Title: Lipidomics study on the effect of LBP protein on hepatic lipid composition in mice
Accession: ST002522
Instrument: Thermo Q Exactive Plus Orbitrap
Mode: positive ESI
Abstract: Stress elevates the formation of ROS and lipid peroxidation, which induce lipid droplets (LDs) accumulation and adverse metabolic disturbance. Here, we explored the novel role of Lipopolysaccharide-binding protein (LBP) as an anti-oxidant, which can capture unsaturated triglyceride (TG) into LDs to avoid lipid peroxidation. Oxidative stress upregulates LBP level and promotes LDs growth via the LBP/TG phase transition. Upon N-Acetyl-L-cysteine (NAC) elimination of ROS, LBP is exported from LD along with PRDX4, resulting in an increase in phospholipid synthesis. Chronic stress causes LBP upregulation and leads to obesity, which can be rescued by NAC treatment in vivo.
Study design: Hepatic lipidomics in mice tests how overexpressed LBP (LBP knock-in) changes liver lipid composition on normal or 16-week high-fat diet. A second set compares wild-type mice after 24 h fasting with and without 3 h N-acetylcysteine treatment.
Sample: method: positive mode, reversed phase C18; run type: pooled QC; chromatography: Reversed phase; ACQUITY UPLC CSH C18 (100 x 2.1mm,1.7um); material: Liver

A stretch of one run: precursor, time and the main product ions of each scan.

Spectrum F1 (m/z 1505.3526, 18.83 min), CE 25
81.0704|1000; 93.0702|269; 95.0859|820; 107.0858|380; 109.1014|646; 121.1012|495;
123.1168|360; 135.1167|374; 149.1323|434; 163.1477|237

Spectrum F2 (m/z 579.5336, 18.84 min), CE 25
81.0703|105; 83.0859|96; 85.1016|129; 95.0858|181; 97.1015|92; 109.1013|117;
111.1168|40; 123.1167|73; 239.2366|71; 579.5324|1000

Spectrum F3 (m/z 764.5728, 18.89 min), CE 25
102.1279|1000; 623.5021|304

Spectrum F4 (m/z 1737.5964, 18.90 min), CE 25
81.0703|1000; 95.0858|938; 109.1011|929; 123.1169|556; 575.5024|517; 577.5181|838;
579.5336|833; 877.7244|756; 879.7434|676; 881.7545|688

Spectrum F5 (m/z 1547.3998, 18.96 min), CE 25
81.0703|1000; 93.0702|300; 95.0858|797; 107.0856|396; 109.1013|637; 121.1012|505;
123.1167|360; 135.1165|359; 149.1322|422; 163.1477|247

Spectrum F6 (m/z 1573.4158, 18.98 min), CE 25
81.0703|1000; 93.0702|313; 95.0858|810; 107.0857|399; 109.1013|624; 121.1012|522;
123.1168|364; 135.1166|372; 149.1322|446; 163.1477|242

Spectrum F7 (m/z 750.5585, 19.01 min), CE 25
88.1124|1000

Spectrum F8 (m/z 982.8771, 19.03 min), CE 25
102.1279|1000

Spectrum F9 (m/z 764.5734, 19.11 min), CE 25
102.1280|1000; 623.5031|273

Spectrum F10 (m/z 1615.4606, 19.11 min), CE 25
81.0703|1000; 93.0702|262; 95.0859|833; 107.0857|416; 109.1013|615; 119.0855|241;
121.1012|542; 123.1168|358; 135.1167|368; 149.1322|457

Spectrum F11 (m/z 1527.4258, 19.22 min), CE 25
81.0703|1000; 93.0702|277; 95.0858|854; 107.0857|374; 109.1013|667; 121.1012|510;
123.1168|424; 135.1166|380; 149.1322|482; 163.1478|295

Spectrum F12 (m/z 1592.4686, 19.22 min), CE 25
81.0703|1000; 93.0702|303; 95.0859|783; 107.0856|370; 109.1013|531; 119.0857|256;
121.1012|586; 123.1167|334; 135.1167|359; 149.1324|422

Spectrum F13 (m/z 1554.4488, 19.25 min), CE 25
81.0704|1000; 93.0701|300; 95.0859|856; 107.0856|512; 109.1015|616; 121.1014|565;
123.1168|366; 135.1169|352; 149.1325|498; 163.1478|331

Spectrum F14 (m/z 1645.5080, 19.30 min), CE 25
81.0703|1000; 93.0701|299; 95.0858|829; 107.0856|333; 109.1012|613; 121.1012|549;
123.1167|343; 135.1168|306; 149.1324|381; 163.1481|249

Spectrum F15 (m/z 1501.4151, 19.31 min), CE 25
81.0703|1000; 93.0702|264; 95.0858|851; 107.0857|357; 109.1013|652; 121.1012|532;
123.1168|413; 135.1167|364; 149.1323|471; 163.1478|269

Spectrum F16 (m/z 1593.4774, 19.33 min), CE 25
81.0703|1000; 93.0702|277; 95.0858|741; 107.0857|362; 109.1013|627; 121.1011|481;
123.1167|362; 135.1166|354; 149.1322|440; 163.1478|262

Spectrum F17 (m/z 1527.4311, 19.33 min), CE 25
81.0703|1000; 93.0701|260; 95.0858|836; 107.0857|392; 109.1014|651; 121.1012|464;
123.1168|410; 135.1166|372; 149.1322|483; 163.1478|284

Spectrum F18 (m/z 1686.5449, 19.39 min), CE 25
81.0703|1000; 93.0702|260; 95.0858|657; 107.0857|350; 109.1013|524; 119.0855|206;
121.1012|447; 123.1168|285; 135.1165|316; 149.1323|435

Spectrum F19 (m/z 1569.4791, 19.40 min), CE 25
81.0703|1000; 93.0702|258; 95.0858|809; 107.0857|347; 109.1013|660; 121.1011|498;
123.1167|387; 135.1166|358; 149.1322|472; 163.1478|263

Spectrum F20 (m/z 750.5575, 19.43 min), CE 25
88.1124|1000

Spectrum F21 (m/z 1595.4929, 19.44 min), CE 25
81.0703|1000; 93.0702|262; 95.0858|824; 107.0857|378; 109.1013|646; 121.1012|507;
123.1168|381; 135.1166|364; 149.1323|460; 163.1478|281

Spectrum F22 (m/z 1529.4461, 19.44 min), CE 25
81.0703|1000; 93.0703|258; 95.0858|829; 107.0857|382; 109.1014|639; 121.1012|461;
123.1169|379; 135.1167|354; 149.1322|451; 163.1478|262

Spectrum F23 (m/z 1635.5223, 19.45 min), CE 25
81.0703|1000; 93.0703|288; 95.0858|827; 107.0856|385; 109.1013|602; 121.1013|491;
123.1166|417; 135.1166|367; 149.1324|453; 163.1479|285

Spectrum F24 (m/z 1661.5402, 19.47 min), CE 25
81.0703|1000; 93.0702|268; 95.0858|783; 107.0856|340; 109.1013|666; 121.1011|516;
123.1167|387; 135.1166|367; 149.1322|472; 163.1478|279

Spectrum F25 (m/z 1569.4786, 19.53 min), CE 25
81.0703|1000; 93.0702|235; 95.0858|771; 107.0857|352; 109.1013|629; 121.1012|465;
123.1168|384; 135.1166|354; 149.1323|465; 163.1479|261

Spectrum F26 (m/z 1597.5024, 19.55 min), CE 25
81.0703|1000; 93.0702|287; 95.0858|841; 107.0857|392; 109.1013|639; 121.1012|485;
123.1168|406; 135.1166|366; 149.1323|486; 163.1477|285

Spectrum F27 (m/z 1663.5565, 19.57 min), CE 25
81.0703|1000; 93.0702|289; 95.0858|854; 107.0857|385; 109.1013|668; 121.1011|525;
123.1168|408; 135.1166|390; 149.1322|499; 163.1478|281

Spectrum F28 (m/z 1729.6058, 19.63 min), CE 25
81.0703|1000; 93.0702|271; 95.0858|824; 107.0856|383; 109.1013|663; 121.1011|550;
123.1167|375; 135.1166|367; 149.1323|495; 163.1476|251

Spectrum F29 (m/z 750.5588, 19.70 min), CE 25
88.1125|1000

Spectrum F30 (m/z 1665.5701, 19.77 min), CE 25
81.0703|1000; 93.0704|231; 95.0859|885; 107.0857|334; 109.1013|665; 121.1012|483;
123.1168|395; 135.1168|335; 149.1323|428; 163.1478|277

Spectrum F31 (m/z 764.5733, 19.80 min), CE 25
102.1279|1000; 623.5026|301

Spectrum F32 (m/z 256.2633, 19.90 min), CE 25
88.0758|25; 95.0860|9; 97.1017|9; 102.0915|19; 133.0853|9; 220.2130|10;
221.0813|7; 231.2606|9; 256.2625|1000

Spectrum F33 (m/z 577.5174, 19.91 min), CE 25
81.0703|141; 83.0859|128; 85.1016|84; 95.0858|199; 97.1014|104; 109.1012|136;
135.1166|67; 239.2363|66; 265.2518|72; 577.5168|1000

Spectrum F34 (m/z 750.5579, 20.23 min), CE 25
88.1125|1000

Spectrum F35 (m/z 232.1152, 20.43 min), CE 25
144.9932|8; 232.1150|1000

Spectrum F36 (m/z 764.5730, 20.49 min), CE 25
102.1279|1000; 623.5027|330

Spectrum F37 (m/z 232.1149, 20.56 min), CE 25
232.0621|27; 232.1148|1000; 232.1696|15

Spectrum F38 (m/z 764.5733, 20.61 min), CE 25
102.1280|1000; 491.3661|47; 623.5029|275

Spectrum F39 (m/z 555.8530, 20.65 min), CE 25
75.1095|224; 76.9892|221; 89.0601|1000; 121.9115|207; 133.0859|976; 177.1110|299;
301.2183|465; 371.2256|215; 443.4582|268; 521.4531|244

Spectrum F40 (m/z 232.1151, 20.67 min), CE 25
232.0612|30; 232.1149|1000; 232.1698|18

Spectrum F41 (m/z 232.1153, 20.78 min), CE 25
232.0599|14; 232.1150|1000; 232.1700|15

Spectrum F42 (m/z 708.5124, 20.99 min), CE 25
184.0731|303; 301.2137|48; 439.2002|79; 495.2654|835; 551.3273|1000; 575.5006|59;
607.3906|978; 663.4534|733

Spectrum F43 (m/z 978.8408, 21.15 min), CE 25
81.0704|570; 95.0864|477; 102.1279|1000; 168.0522|409; 184.0726|486; 233.8316|411;
278.1951|423; 747.0581|486; 865.0844|433

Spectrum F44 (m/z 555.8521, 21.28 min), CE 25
89.0598|736; 133.0857|645; 259.2326|519; 301.2101|726; 301.2437|1000

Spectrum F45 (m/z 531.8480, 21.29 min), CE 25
97.8814|601; 152.0481|646; 301.2369|1000; 306.9200|531

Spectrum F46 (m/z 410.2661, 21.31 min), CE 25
98.9845|113; 107.8525|97; 142.8635|116; 155.0099|1000; 190.0528|125; 234.7487|103;
239.2370|146; 268.2819|104; 301.2232|342; 393.2358|172

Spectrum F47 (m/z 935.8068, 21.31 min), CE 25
92.9779|374; 102.1275|992; 307.7358|443; 444.9939|358; 608.5909|411; 653.4716|1000

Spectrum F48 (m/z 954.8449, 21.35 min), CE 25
81.0701|534; 95.0858|406; 102.1281|1000; 134.9191|424; 144.8949|417; 184.0733|433;
212.9839|386; 859.7617|440

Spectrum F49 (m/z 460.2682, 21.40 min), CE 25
110.9431|58; 119.0856|1000; 135.0801|286; 281.1364|58; 301.2070|97; 301.2466|100;
315.9937|56; 415.2089|105; 425.3297|103

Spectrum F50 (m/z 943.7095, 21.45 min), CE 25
88.1122|268; 89.1075|197; 160.9425|78; 301.2063|95; 301.2385|136; 597.4776|85;
616.4957|81; 780.2174|88; 833.8417|80; 943.7162|1000

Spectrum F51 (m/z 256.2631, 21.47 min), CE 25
110.9341|29; 202.8699|28; 226.7911|33; 226.8136|74; 232.9269|68; 250.9378|45;
256.2627|1000

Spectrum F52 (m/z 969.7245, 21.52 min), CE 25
88.1125|409; 89.1073|213; 133.0482|139; 590.6707|141; 969.7224|1000

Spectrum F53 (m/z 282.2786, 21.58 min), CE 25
83.0858|114; 95.0856|139; 97.1013|149; 111.1166|98; 125.9617|64; 135.1172|68;
149.1324|77; 247.2421|172; 265.2524|179; 282.2779|1000

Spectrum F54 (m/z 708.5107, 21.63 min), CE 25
301.2240|284; 318.7958|69; 439.2034|123; 495.2645|885; 551.3282|994; 607.3903|1000;
663.4531|657

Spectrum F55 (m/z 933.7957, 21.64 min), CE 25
102.1278|1000; 120.1183|314; 121.0720|320; 228.8832|404; 236.1636|317; 293.2109|423;
387.4723|334; 491.1147|301; 590.4913|376

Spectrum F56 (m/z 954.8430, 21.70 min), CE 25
88.9562|751; 257.1154|813; 288.1335|879; 301.2395|1000; 311.1657|805; 415.3443|861;
527.5632|960

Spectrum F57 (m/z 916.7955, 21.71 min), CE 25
109.1010|634; 110.9323|460; 121.1015|447; 135.1166|555; 277.2148|854; 589.4798|624;
601.5144|519; 603.5264|692; 615.4955|1000; 617.5380|895

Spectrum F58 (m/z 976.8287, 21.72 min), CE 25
88.1119|833; 102.1278|859; 122.9493|732; 128.9358|659; 141.1558|731; 181.0026|742;
204.1889|679; 301.2231|1000; 478.8416|800; 732.4491|758

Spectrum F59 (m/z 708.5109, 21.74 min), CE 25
184.0721|78; 301.2050|133; 301.2405|146; 439.2034|74; 458.9978|71; 495.2657|773;
501.3072|78; 551.3276|1000; 607.3903|852; 663.4526|683

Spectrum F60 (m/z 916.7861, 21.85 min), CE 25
95.0859|517; 184.0732|431; 277.2152|549; 577.5149|419; 589.4877|508; 601.5209|510;
603.5325|1000; 615.5021|906; 617.5274|918; 619.5612|418
